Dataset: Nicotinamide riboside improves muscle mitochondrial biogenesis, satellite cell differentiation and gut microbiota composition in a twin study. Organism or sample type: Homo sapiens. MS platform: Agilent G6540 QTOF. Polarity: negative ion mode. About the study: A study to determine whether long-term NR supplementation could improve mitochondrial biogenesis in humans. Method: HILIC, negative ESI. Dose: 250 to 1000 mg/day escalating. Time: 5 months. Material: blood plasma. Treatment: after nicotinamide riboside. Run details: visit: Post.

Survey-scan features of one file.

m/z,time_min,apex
368.994,5.95,8.4e2
665.002,5.95,8.3e2
777.005,5.96,8.9e2
594.994,5.96,8.3e2
454.997,5.97,1.0e3
587.002,5.97,9.2e2
498.996,5.97,8.2e2
533.000,5.98,9.6e2
404.998,5.98,9.5e2
452.998,5.98,8.3e2
503.001,5.99,9.3e2
599.000,5.99,8.4e2
424.997,6.00,8.8e2
564.998,6.03,9.5e2
488.991,6.03,8.6e2
601.005,6.04,8.8e2
516.995,6.04,8.6e2
506.994,6.05,1.1e3
606.998,6.05,9.1e2
575.001,6.05,8.4e2
797.007,6.05,8.4e2
306.994,6.06,1.0e3
624.991,6.06,9.1e2
240.990,6.06,8.5e2
292.990,6.07,8.6e2
656.996,6.07,8.4e2
612.998,6.07,8.4e2
396.996,6.07,8.4e2
250.993,6.07,8.3e2
494.991,6.08,9.9e2
576.998,6.08,9.7e2
386.992,6.09,9.0e2
376.992,6.09,8.3e2
540.991,6.09,8.3e2
641.000,6.10,9.4e2
642.990,6.10,9.3e2
362.993,6.11,1.1e3
318.986,6.11,1.0e3
483.003,6.11,8.4e2
418.997,6.12,1.2e3
590.991,6.12,8.2e2
314.990,6.13,1.1e3
582.990,6.13,8.6e2
664.998,6.13,8.4e2
504.993,6.13,8.2e2
649.002,6.14,8.9e2
528.998,6.14,8.8e2
262.994,6.14,8.4e2
458.993,6.15,9.5e2
468.995,6.15,8.9e2
564.990,6.15,8.4e2
484.995,6.16,9.1e2
501.002,6.16,9.1e2
536.993,6.16,8.5e2
368.992,6.17,1.0e3
394.992,6.17,1.0e3
430.987,6.17,9.8e2
683.000,6.18,1.1e3
180.989,6.19,9.7e2
438.993,6.19,9.2e2
518.988,6.20,8.6e2
402.997,6.20,8.4e2
465.002,6.21,9.2e2
486.993,6.21,8.6e2
376.986,6.22,1.2e3
498.998,6.22,9.0e2
494.997,6.22,8.2e2
280.986,6.23,1.0e3
566.999,6.23,8.6e2
440.995,6.24,1.2e3
372.997,6.25,9.5e2
619.001,6.25,9.0e2
338.998,6.25,9.0e2
558.998,6.25,8.8e2
228.991,6.25,8.8e2
580.997,6.25,8.6e2
697.002,6.25,8.5e2
625.000,6.25,8.4e2
466.999,6.25,8.2e2
396.988,6.25,8.2e2
170.991,6.26,1.1e3
306.998,6.26,1.1e3
284.997,6.26,1.0e3
220.988,6.26,9.5e2
615.004,6.26,9.1e2
342.999,6.26,8.9e2
334.991,6.26,8.5e2
336.987,6.26,8.4e2
524.989,6.26,8.4e2
268.988,6.27,1.2e3
315.042,6.27,1.1e3
548.997,6.27,1.1e3
386.989,6.27,9.9e2
340.996,6.27,9.7e2
240.994,6.27,9.3e2
552.997,6.27,8.9e2
281.037,6.28,1.2e3
333.001,6.28,1.2e3
490.998,6.28,1.1e3
564.998,6.28,1.0e3
404.998,6.28,9.0e2
621.001,6.28,8.9e2
583.000,6.28,8.8e2
298.996,6.28,8.6e2
496.999,6.28,8.2e2
294.985,6.29,1.1e3
541.000,6.29,9.8e2
406.996,6.29,9.6e2
669.008,6.29,9.0e2
584.997,6.29,8.5e2
633.001,6.29,8.5e2
444.988,6.30,1.0e3
657.000,6.30,8.5e2
396.994,6.31,1.0e3
428.997,6.31,9.9e2
226.995,6.31,9.7e2
765.010,6.31,8.9e2
637.002,6.31,8.7e2
502.998,6.31,8.6e2
356.997,6.32,1.1e3
456.993,6.34,1.2e3
505.001,6.34,9.5e2
478.993,6.35,8.9e2
544.992,6.36,9.5e2
471.002,6.36,9.4e2
338.993,6.36,9.3e2
574.999,6.36,9.1e2
460.987,6.36,8.9e2
131.046,6.38,1.3e3
1057.995,6.39,1.2e3
306.998,6.39,9.1e2
711.006,6.39,8.6e2
638.998,6.39,8.4e2
563.001,6.40,9.3e2
536.996,6.40,8.9e2
1033.991,6.41,1.2e3
450.993,6.41,1.1e3
1382.024,6.41,1.1e3
710.996,6.41,1.1e3
713.998,6.41,1.0e3
226.992,6.41,8.7e2
535.001,6.42,1.1e3
259.001,6.42,9.6e2
230.987,6.42,9.4e2
554.992,6.42,8.4e2
291.082,6.43,1.2e3
635.000,6.43,9.3e2
693.012,6.44,1.1e3
1405.008,6.44,8.6e2
460.999,6.44,8.4e2
286.995,6.45,9.5e2
356.993,6.46,1.1e3
589.001,6.46,8.3e2
711.988,6.47,1.2e3
487.000,6.47,8.7e2
555.001,6.47,8.6e2
390.999,6.48,1.1e3
378.993,6.48,9.4e2
687.000,6.48,8.9e2
500.994,6.48,8.7e2
614.995,6.48,8.2e2
360.996,6.49,1.0e3
318.985,6.50,9.8e2
398.997,6.50,9.7e2
268.989,6.50,8.9e2
432.997,6.51,9.9e2
396.991,6.51,8.8e2
866.105,6.51,8.3e2
130.993,6.52,8.4e2
561.001,6.52,8.2e2
734.984,6.53,1.0e3
414.997,6.53,9.7e2
538.996,6.53,9.3e2
548.993,6.53,9.0e2
346.993,6.54,1.2e3
336.993,6.54,9.4e2
568.994,6.54,9.1e2
288.995,6.55,9.9e2
350.996,6.55,9.7e2
502.993,6.56,9.9e2
482.999,6.56,9.1e2
533.000,6.56,8.4e2
671.001,6.56,8.3e2
318.990,6.57,1.1e3
630.993,6.57,9.8e2
536.998,6.57,9.2e2
480.994,6.57,9.1e2
631.002,6.58,9.5e2
467.000,6.58,9.3e2
472.998,6.58,9.1e2
430.995,6.58,8.9e2
420.994,6.59,1.3e3
674.992,6.59,8.4e2
400.994,6.61,1.1e3
402.997,6.61,9.1e2
522.998,6.62,1.2e3
306.999,6.62,1.1e3
314.992,6.62,1.0e3
226.994,6.62,8.6e2
452.991,6.62,8.4e2
588.996,6.63,8.2e2
438.999,6.64,1.2e3
456.996,6.64,8.7e2
334.997,6.65,1.1e3
506.993,6.65,1.1e3
300.994,6.66,9.2e2
675.001,6.66,8.8e2
645.002,6.66,8.2e2
455.000,6.67,9.6e2
663.001,6.67,8.2e2
422.967,6.68,1.0e3
296.998,6.68,9.9e2
434.994,6.68,9.8e2
490.993,6.68,9.4e2
548.998,6.68,8.7e2
601.003,6.68,8.2e2
338.991,6.69,9.2e2
613.003,6.69,8.3e2
354.998,6.70,1.0e3
679.008,6.70,9.3e2
488.997,6.71,9.7e2
546.996,6.71,9.5e2
384.997,6.71,9.4e2
472.997,6.71,9.3e2
410.991,6.71,8.4e2
322.991,6.71,8.2e2
376.990,6.73,1.0e3
466.996,6.73,8.6e2
350.990,6.74,9.6e2
555.002,6.75,1.0e3
352.989,6.75,9.3e2
256.987,6.75,9.2e2
502.989,6.75,9.2e2
779.002,6.75,8.2e2
336.996,6.76,1.0e3
444.993,6.77,9.6e2
730.996,6.77,8.7e2
416.993,6.77,8.3e2
366.989,6.78,1.1e3
404.997,6.78,8.8e2
228.994,6.78,8.6e2
360.993,6.78,8.5e2
563.003,6.79,8.7e2
259.000,6.80,9.4e2
468.998,6.80,8.5e2
422.992,6.81,9.6e2
537.000,6.81,9.4e2
396.996,6.81,8.6e2
628.999,6.82,8.8e2
450.992,6.82,8.6e2
362.991,6.82,8.4e2
751.009,6.83,8.4e2
344.991,6.84,1.0e3
564.996,6.84,8.6e2
722.994,6.84,8.4e2
324.993,6.85,1.1e3
424.985,6.85,9.7e2
500.996,6.85,9.7e2
458.997,6.85,8.2e2
450.999,6.86,1.2e3
554.995,6.86,1.1e3
318.986,6.86,1.0e3
412.992,6.86,9.5e2
430.994,6.86,9.5e2
338.997,6.86,8.4e2
246.988,6.87,9.3e2
534.999,6.87,9.2e2
487.000,6.88,1.0e3
605.000,6.88,9.0e2
404.989,6.88,8.8e2
424.993,6.88,8.3e2
515.002,6.90,8.5e2
333.000,6.90,8.3e2
552.998,6.92,9.8e2
538.990,6.92,9.8e2
434.990,6.92,8.1e2
440.998,6.93,1.2e3
506.996,6.93,8.9e2
572.997,6.93,8.5e2
524.997,6.93,8.2e2
326.991,6.94,1.3e3
654.997,6.94,1.0e3
426.991,6.94,9.9e2
268.054,6.94,9.3e2
400.991,6.94,8.4e2
350.995,6.95,1.0e3
581.003,6.95,9.8e2
482.997,6.95,9.2e2
452.999,6.95,9.0e2
470.996,6.95,8.2e2
341.003,6.96,8.9e2
612.995,6.97,8.7e2
338.992,6.97,8.6e2
378.996,6.97,8.1e2
226.995,6.98,1.1e3
607.001,6.98,8.7e2
374.992,6.99,1.3e3
551.002,7.00,1.1e3
372.998,7.00,9.1e2
410.994,7.00,8.7e2
500.991,7.00,8.4e2
503.004,7.00,8.2e2
569.002,7.01,8.6e2
572.996,7.01,8.4e2
360.996,7.01,8.2e2
422.992,7.02,1.1e3
356.991,7.02,9.0e2
456.995,7.03,9.3e2
592.996,7.03,8.8e2
500.997,7.04,9.1e2
586.993,7.05,8.8e2
582.993,7.05,8.5e2
316.994,7.06,8.5e2
458.999,7.06,8.4e2
562.993,7.07,1.0e3
516.997,7.07,9.1e2
552.992,7.07,8.8e2
620.995,7.08,8.4e2
574.996,7.08,8.3e2
324.992,7.09,1.1e3
376.990,7.09,1.0e3
529.006,7.09,8.4e2
354.987,7.09,8.4e2
372.992,7.09,8.3e2
300.992,7.10,9.6e2
613.001,7.11,9.2e2
511.001,7.11,9.0e2
358.998,7.12,1.3e3
465.000,7.12,9.4e2
602.994,7.12,8.2e2
374.991,7.13,1.2e3
450.989,7.14,9.1e2
538.995,7.14,8.2e2
666.996,7.15,9.4e2
322.992,7.15,8.5e2
376.990,7.16,1.0e3
338.990,7.16,1.0e3
675.002,7.16,9.2e2
647.001,7.16,9.2e2
422.999,7.16,9.2e2
519.001,7.16,8.5e2
416.997,7.17,1.1e3
434.987,7.17,8.1e2
504.999,7.18,9.9e2
372.995,7.18,8.6e2
307.000,7.19,1.1e3
400.997,7.19,9.5e2
276.994,7.19,9.3e2
597.001,7.19,8.7e2
484.996,7.19,8.3e2
344.995,7.20,9.5e2
340.999,7.20,8.4e2
402.997,7.20,8.3e2
314.990,7.21,1.1e3
567.001,7.21,1.0e3
384.992,7.21,9.6e2
839.009,7.22,8.6e2
547.003,7.22,8.3e2
338.994,7.24,9.5e2
565.001,7.24,8.4e2
454.998,7.25,9.8e2
549.003,7.25,9.4e2
569.005,7.25,9.1e2
730.998,7.25,8.4e2
332.997,7.25,8.3e2
380.996,7.25,8.3e2
292.987,7.26,1.1e3
418.993,7.26,1.1e3
426.990,7.26,9.6e2
420.998,7.26,9.5e2
500.998,7.26,9.3e2
248.961,7.26,8.5e2
466.994,7.26,8.3e2
350.996,7.26,8.3e2
294.988,7.27,1.1e3
350.991,7.27,9.6e2
382.998,7.27,9.4e2
342.990,7.27,9.1e2
404.996,7.27,8.7e2
478.999,7.27,8.2e2
296.999,7.29,1.1e3
428.995,7.29,9.8e2
396.992,7.30,1.3e3
490.995,7.30,9.3e2
298.995,7.30,8.2e2
582.997,7.31,8.2e2
547.005,7.32,1.1e3
399.000,7.33,9.0e2
274.995,7.33,9.0e2
564.998,7.33,8.8e2
244.991,7.34,1.1e3
452.997,7.34,1.0e3
318.988,7.34,9.7e2
302.990,7.34,9.5e2
533.000,7.35,1.0e3
499.000,7.35,9.0e2
336.991,7.35,8.4e2
464.997,7.36,9.2e2
474.993,7.37,9.1e2
344.990,7.38,1.1e3
